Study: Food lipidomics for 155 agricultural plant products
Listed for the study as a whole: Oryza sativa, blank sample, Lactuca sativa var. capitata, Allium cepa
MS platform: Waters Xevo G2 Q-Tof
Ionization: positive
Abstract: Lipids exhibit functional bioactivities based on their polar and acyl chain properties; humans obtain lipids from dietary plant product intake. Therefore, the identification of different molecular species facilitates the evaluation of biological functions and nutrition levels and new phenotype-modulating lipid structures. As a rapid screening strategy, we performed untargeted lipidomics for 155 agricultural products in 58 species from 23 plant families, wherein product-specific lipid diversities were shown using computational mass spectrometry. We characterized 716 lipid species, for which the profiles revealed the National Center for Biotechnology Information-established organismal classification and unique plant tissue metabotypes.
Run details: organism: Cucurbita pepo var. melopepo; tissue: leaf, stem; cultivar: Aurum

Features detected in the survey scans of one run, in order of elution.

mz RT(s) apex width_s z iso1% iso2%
553.441 434 4.8e2 3 - - -
896.691 434 3.9e2 1 - - -
843.715 434 3.8e2 6 - - -
1440.968 434 3.1e2 3 - - -
651.404 435 1.2e3 2 1 36 -
170.130 435 1.0e3 29 - - -
862.623 435 9.9e2 4 1 62 -
534.422 435 9.1e2 6 - - -
881.747 435 7.5e2 2 - - -
748.654 435 4.4e2 3 - - -
1036.826 435 4.3e2 2 - - -
861.635 435 3.1e2 2 - - -
878.706 435 8.9e2 2 - - -
757.561 435 8.2e2 4 - - -
580.554 435 7.7e2 2 - - -
596.479 435 7.1e2 19 - - -
663.630 435 6.2e2 3 - - -
689.583 435 3.0e2 4 - - -
544.501 435 2.9e2 4 - - -
893.541 435 1.0e3 5 - - -
882.745 435 9.2e2 5 1 43 -
710.480 435 6.8e2 7 - - -
560.536 435 5.2e2 3 - - -
693.428 435 3.9e2 4 - - -
652.401 436 5.6e2 4 - - -
854.718 436 3.1e2 4 - - -
761.622 436 3.1e2 3 - - -
653.396 436 7.5e2 4 - - -
693.443 436 6.1e2 4 - - -
863.613 436 5.3e2 5 1 75 -
916.798 436 3.4e2 2 - - -
199.170 436 3.2e2 9 - - -
784.541 436 3.1e2 4 - - -
1004.844 436 2.9e2 4 - - -
891.705 436 5.2e2 1 - - -
663.618 436 4.5e2 3 - - -
671.457 436 4.5e2 4 - - -
580.565 436 4.4e2 6 - - -
779.531 436 4.3e2 16 - - -
170.124 436 4.1e2 3 - - -
542.482 436 3.1e2 4 - - -
125.106 436 3.1e2 1 - - -
980.276 437 5.5e2 5 1 89 -
167.036 437 3.8e2 2 - - -
676.641 437 3.7e2 5 - - -
564.536 437 8.5e2 4 - - -
892.547 437 6.1e2 1 - - -
338.340 437 5.9e2 2 - - -
543.485 437 4.8e2 4 - - -
552.421 437 3.2e2 3 - - -
898.701 437 8.2e2 1 - - -
704.624 437 8.0e2 2 - - -
881.731 437 6.4e2 2 - - -
891.745 437 3.2e2 2 - - -
706.604 437 3.1e2 4 - - -
752.668 437 2.8e2 2 - - -
710.470 438 8.6e2 3 - - -
551.404 438 4.7e2 2 - - -
706.631 438 3.9e2 11 - - -
407.358 438 8.5e2 6 - - -
757.553 438 7.5e2 2 1 76 -
714.498 438 6.4e2 4 - - -
540.467 438 5.4e2 2 - - -
659.651 438 4.4e2 3 - - -
895.531 438 4.0e2 8 - - -
915.796 438 3.1e2 4 - - -
740.681 438 3.1e2 1 - - -
677.664 438 3.1e2 4 - - -
873.587 438 6.4e2 3 - - -
149.028 438 4.3e2 4 - - -
673.476 438 3.3e2 2 - - -
895.565 438 3.0e2 4 - - -
544.496 438 3.0e2 2 - - -
541.471 438 3.8e2 3 - - -
439.352 438 3.6e2 5 - - -
581.569 438 3.5e2 4 - - -
207.155 438 3.3e2 2 - - -
704.648 439 1.2e3 4 - - -
642.627 439 4.9e2 4 - - -
676.665 439 4.4e2 5 - - -
203.183 439 3.4e2 4 - - -
705.636 439 1.0e3 5 - - -
407.365 439 7.6e2 5 - - -
778.537 439 7.6e2 14 1 28 70
444.364 439 3.5e2 2 - - -
671.446 439 3.0e2 10 - - -
907.747 440 4.7e2 10 - - -
752.688 440 2.9e2 4 1 71 -
745.663 441 4.0e2 5 1 40 -
740.656 441 4.5e2 7 - - -
602.582 441 3.0e2 7 - - -
893.535 442 1.1e3 5 - - -
698.618 442 7.5e2 5 - - -
651.389 442 6.4e2 5 - - -
617.558 442 3.9e2 5 - - -
790.685 442 1.0e3 5 - - -
617.579 442 7.7e2 5 - - -
713.486 442 5.4e2 13 - - -
698.605 443 1.0e3 6 - - -
190.960 443 7.5e2 10 - - -
1024.842 443 6.1e2 6 1 62 -
920.323 443 6.1e2 3 - - -
599.538 443 3.4e2 7 - - -
908.521 443 2.8e2 8 - - -
690.490 444 8.0e2 8 - - -
894.559 444 7.4e2 11 - - -
534.427 444 5.5e2 7 - - -
445.370 444 5.4e2 10 - - -
895.551 444 5.3e2 10 1 63 -
1038.869 444 3.6e2 13 - - -
920.765 445 1.4e3 5 - - -
914.666 445 7.4e2 4 - - -
875.711 445 3.0e2 6 - - -
259.241 447 8.1e2 6 - - -
534.418 447 8.0e2 12 - - -
936.739 447 7.1e2 8 - - -
391.324 447 7.0e2 12 - - -
217.197 447 5.8e2 8 - - -
690.526 447 3.4e2 10 - - -
325.290 447 2.9e2 9 - - -
877.619 448 9.3e2 8 - - -
149.135 448 6.1e2 5 - - -
758.571 448 5.8e2 13 - - -
191.179 448 4.5e2 9 - - -
710.474 449 1.1e3 40 1 46 -
782.647 449 9.4e2 9 1 55 -
691.505 449 4.4e2 25 - - -
644.341 449 3.3e2 9 - - -
274.276 450 6.0e2 4 - - -
645.352 450 3.2e2 4 - - -
551.421 452 1.5e3 10 - - -
1009.817 452 1.2e3 11 - - -
552.430 452 1.0e3 8 - - -
898.816 452 8.7e2 4 - - -
745.602 452 7.5e2 12 - - -
693.425 452 5.6e2 7 - - -
883.744 452 5.2e2 8 - - -
765.629 452 4.0e2 5 - - -
764.627 452 3.7e2 6 - - -
1050.855 452 3.0e2 12 - - -
687.615 452 2.9e2 6 - - -
918.765 452 1.3e3 10 - - -
147.932 452 1.2e3 24 - - -
880.735 452 1.0e3 5 1 58 -
894.538 452 7.7e2 22 - - -
427.382 452 3.1e2 4 - - -
756.552 453 1.4e3 17 - - -
689.483 453 7.2e2 10 - - -
714.513 453 6.4e2 9 1 48 -
918.816 453 5.1e2 7 - - -
642.618 453 4.2e2 6 - - -
458.390 453 3.5e2 6 - - -
391.284 454 1.5e3 26 1 41 -
149.931 454 1.3e3 22 - - -
747.594 454 8.5e2 13 - - -
630.577 454 8.0e2 4 - - -
778.535 454 7.4e2 17 - - -
626.414 454 6.6e2 2 - - -
241.199 454 2.8e2 12 - - -
575.503 454 2.8e2 13 - - -
177.164 454 1.6e3 17 - - -
1179.767 454 1.5e3 7 1 90 -
445.383 454 1.4e3 14 - - -
188.959 454 1.1e3 32 - - -
763.669 454 8.0e2 7 - - -
923.813 454 6.9e2 3 - - -
457.377 454 6.5e2 12 - - -
758.559 454 6.1e2 9 - - -
543.495 454 5.9e2 6 - - -
596.461 454 4.8e2 6 - - -
243.208 454 4.2e2 3 - - -
766.692 455 1.1e3 6 - - -
413.317 455 7.5e2 17 - - -
555.456 455 4.3e2 7 - - -
625.430 455 3.1e2 18 - - -
391.337 456 1.2e3 10 - - -
190.957 456 1.0e3 23 - - -
596.483 456 9.0e2 5 1 45 -
757.545 456 7.5e2 23 - - -
780.538 456 6.0e2 7 - - -
754.701 456 5.5e2 3 - - -
716.507 456 5.4e2 6 - - -
755.680 456 3.2e2 8 - - -
580.418 456 3.2e2 8 - - -
654.614 457 1.2e3 7 - - -
765.686 457 9.7e2 6 - - -
409.380 457 8.6e2 6 - - -
792.714 457 7.6e2 9 1 43 -
714.500 457 7.4e2 10 - - -
413.325 457 6.3e2 12 - - -
823.738 457 6.3e2 8 - - -
573.482 457 5.8e2 13 - - -
279.163 457 4.0e2 10 - - -
673.480 457 3.1e2 25 - - -
705.704 459 1.6e3 6 - - -
764.640 459 1.1e3 12 1 78 -
869.584 459 7.0e2 9 - - -
966.804 459 7.0e2 10 - - -
942.802 461 1.3e3 8 - - -
1024.817 461 6.0e2 17 - - -
207.161 461 3.5e2 11 - - -
129.102 462 3.9e2 15 - - -
895.557 463 4.7e2 18 - - -
831.731 463 4.6e2 6 - - -
930.805 463 3.7e2 14 - - -
856.717 465 7.0e2 8 - - -
780.707 466 6.0e2 10 - - -
873.579 466 5.0e2 19 - - -
129.106 466 3.2e2 10 - - -
781.691 467 7.8e2 10 - - -
149.934 467 7.2e2 12 - - -
974.850 467 3.5e2 8 - - -
177.164 469 8.7e2 9 - - -
707.662 469 7.2e2 10 - - -
573.485 469 5.5e2 24 - - -
690.504 470 1.1e3 31 1 32 -
463.352 470 9.1e2 6 - - -
689.488 470 7.3e2 11 - - -
714.510 470 6.5e2 11 - - -
259.244 470 5.4e2 10 - - -
883.743 472 1.4e3 7 - - -
391.278 472 1.1e3 15 1 34 -
1037.861 472 6.8e2 10 - - -
806.720 472 4.8e2 9 - - -
894.544 474 1.1e3 11 - - -
170.129 474 1.1e3 26 - - -
409.381 474 9.1e2 11 - - -
271.243 474 5.1e2 9 - - -
884.769 475 1.3e3 7 1 47 25
871.639 475 9.3e2 13 1 54 -
710.465 475 7.4e2 14 - - -
671.459 475 5.7e2 11 - - -
171.150 475 2.9e2 13 - - -
889.791 476 1.2e3 10 - - -
661.585 476 1.1e3 8 - - -
929.797 476 7.8e2 4 - - -
1001.843 476 6.3e2 6 - - -
915.807 476 5.7e2 6 - - -
906.831 476 5.6e2 7 - - -
945.856 476 3.6e2 9 - - -
945.823 478 1.6e3 6 - - -
926.801 478 9.4e2 8 - - -
890.817 478 6.4e2 6 - - -
900.806 478 5.6e2 8 - - -
129.102 478 4.7e2 8 - - -
1037.882 478 3.5e2 10 1 96 -
927.773 478 3.0e2 6 - - -
147.934 478 8.4e2 13 - - -
910.777 478 7.2e2 6 - - -
670.616 478 6.2e2 6 - - -
659.571 478 2.9e2 5 - - -
794.722 480 1.3e3 7 - - -
696.628 480 9.7e2 6 - - -
1012.867 480 5.9e2 9 - - -
167.035 480 4.6e2 8 - - -
410.382 480 4.3e2 14 - - -
953.790 480 3.1e2 8 - - -
1008.825 480 3.0e2 8 - - -
917.704 481 9.6e2 6 - - -
689.486 481 7.3e2 3 - - -
149.926 481 4.9e2 4 - - -
795.715 481 4.7e2 11 1 49 -
994.870 481 3.5e2 3 - - -
714.507 481 8.8e2 3 1 36 -
858.753 482 1.3e3 5 1 60 -
944.675 482 9.5e2 4 - - -
755.742 482 6.1e2 5 - - -
907.524 482 3.7e2 6 - - -
535.446 482 3.2e2 4 - - -
538.444 482 1.1e3 11 - - -
641.591 482 9.1e2 5 - - -
823.749 482 3.9e2 3 - - -
1008.896 482 3.6e2 5 - - -
758.556 482 3.3e2 13 - - -
941.669 483 1.4e3 4 1 69 -
754.724 483 1.2e3 6 1 54 -
338.341 483 3.4e2 11 - - -
950.821 484 5.3e2 3 - - -
851.764 484 4.2e2 3 - - -
895.555 484 3.9e2 3 - - -
712.458 484 3.5e2 5 - - -
690.486 484 3.1e2 5 - - -
754.737 484 1.0e3 6 - - -
705.641 484 6.8e2 3 - - -
699.647 484 5.8e2 5 - - -
892.547 484 3.6e2 3 - - -
782.716 485 1.1e3 4 1 68 -
963.811 485 1.2e3 2 1 64 -
939.821 485 8.1e2 3 - - -
1240.984 485 4.6e2 2 - - -
857.518 485 3.8e2 3 - - -
758.569 486 4.2e2 3 - - -
779.547 486 3.1e2 16 - - -
911.777 486 2.8e2 4 - - -
756.551 486 9.5e2 21 - - -
892.521 486 5.1e2 1 - - -
971.844 486 4.0e2 3 - - -
795.733 486 3.9e2 13 - - -
1036.862 486 3.4e2 5 - - -
785.581 486 3.4e2 3 1 60 -
658.618 487 1.4e3 2 - - -
188.958 487 1.1e3 43 - - -
713.487 487 5.1e2 3 - - -
767.652 487 4.9e2 3 - - -
784.593 487 4.3e2 3 - - -
822.750 487 4.3e2 4 - - -
1069.355 487 3.7e2 4 - - -
810.762 487 3.0e2 3 - - -
809.739 487 1.1e3 4 - - -
1241.994 487 1.0e3 4 - - -
773.520 487 9.0e2 4 1 48 25
772.696 487 8.4e2 5 1 67 -
772.513 487 7.6e2 3 - - -
925.811 487 6.8e2 6 - - -
873.573 487 3.8e2 4 - - -
689.523 487 3.0e2 4 - - -
199.165 487 3.0e2 2 - - -
884.771 488 1.3e3 6 1 81 -
771.523 488 8.5e2 4 - - -
710.474 488 6.4e2 4 - - -
711.481 488 6.4e2 7 - - -
926.794 488 2.8e2 6 - - -
704.634 488 1.2e3 22 - - -
338.341 488 6.2e2 6 - - -
757.560 488 6.1e2 2 - - -
392.290 488 4.2e2 12 - - -
707.641 488 3.9e2 4 - - -
784.556 488 3.7e2 6 - - -
177.165 488 3.3e2 3 - - -
808.746 489 1.5e3 8 1 48 -
868.698 489 5.7e2 2 - - -
1068.329 489 3.9e2 3 - - -
766.673 489 3.4e2 10 - - -
1090.817 489 3.1e2 3 - - -
976.853 489 1.2e3 5 1 58 -
797.526 489 5.9e2 3 - - -
862.775 489 5.4e2 5 - - -
171.151 489 4.5e2 12 - - -
860.769 490 1.4e3 3 - - -
916.791 490 1.3e3 5 1 64 -
706.652 490 1.0e3 5 - - -
687.613 490 6.9e2 4 - - -
920.786 490 6.9e2 2 - - -
710.455 490 5.9e2 3 - - -
935.819 490 4.4e2 5 - - -
869.687 490 3.6e2 5 - - -
685.675 490 3.6e2 5 - - -
871.586 491 1.4e3 6 - - -
872.561 491 9.9e2 12 - - -
688.599 491 6.2e2 8 - - -
916.830 491 6.1e2 9 - - -
934.787 491 5.1e2 5 - - -
118.084 491 4.6e2 8 - - -
693.450 491 4.1e2 16 - - -
892.535 491 3.2e2 8 - - -
149.931 492 1.0e3 32 - - -
829.719 492 4.3e2 5 - - -
988.869 493 6.8e2 9 - - -
671.464 493 6.0e2 9 - - -
538.443 493 5.5e2 7 - - -
689.480 493 5.2e2 11 - - -
946.814 493 4.3e2 5 - - -
960.819 493 2.9e2 8 - - -
886.794 494 1.0e3 9 - - -
942.805 494 8.8e2 5 - - -
928.804 494 7.0e2 8 - - -
714.508 494 6.4e2 11 1 50 -
903.778 494 5.2e2 11 - - -
902.820 494 4.6e2 7 - - -
856.760 494 4.0e2 5 - - -
778.523 494 3.9e2 7 - - -
836.739 494 3.6e2 6 - - -
893.698 494 1.4e3 8 - - -
886.782 494 1.1e3 7 - - -
835.756 494 6.9e2 8 - - -
758.553 494 6.0e2 6 - - -
573.492 494 4.6e2 19 - - -
944.818 494 3.6e2 8 - - -
691.513 494 3.2e2 17 - - -
695.455 494 2.9e2 8 - - -
755.736 496 6.7e2 13 - - -
834.754 496 6.3e2 11 - - -
968.853 496 4.2e2 8 - - -
988.829 496 4.1e2 9 - - -
880.649 496 3.0e2 5 - - -
941.806 497 4.6e2 10 - - -
881.651 498 9.0e2 7 - - -
992.866 498 7.5e2 6 - - -
689.499 498 6.2e2 8 - - -
992.843 499 1.2e3 10 - - -
714.665 499 7.8e2 6 - - -
898.672 499 6.3e2 9 - - -
655.599 499 5.9e2 7 - - -
1068.953 500 1.2e3 7 1 61 -
189.164 500 8.1e2 9 - - -
973.791 500 7.2e2 6 - - -
756.563 500 6.5e2 12 - - -
281.226 500 6.2e2 7 - - -
967.876 500 5.8e2 11 - - -
706.641 500 4.0e2 11 - - -
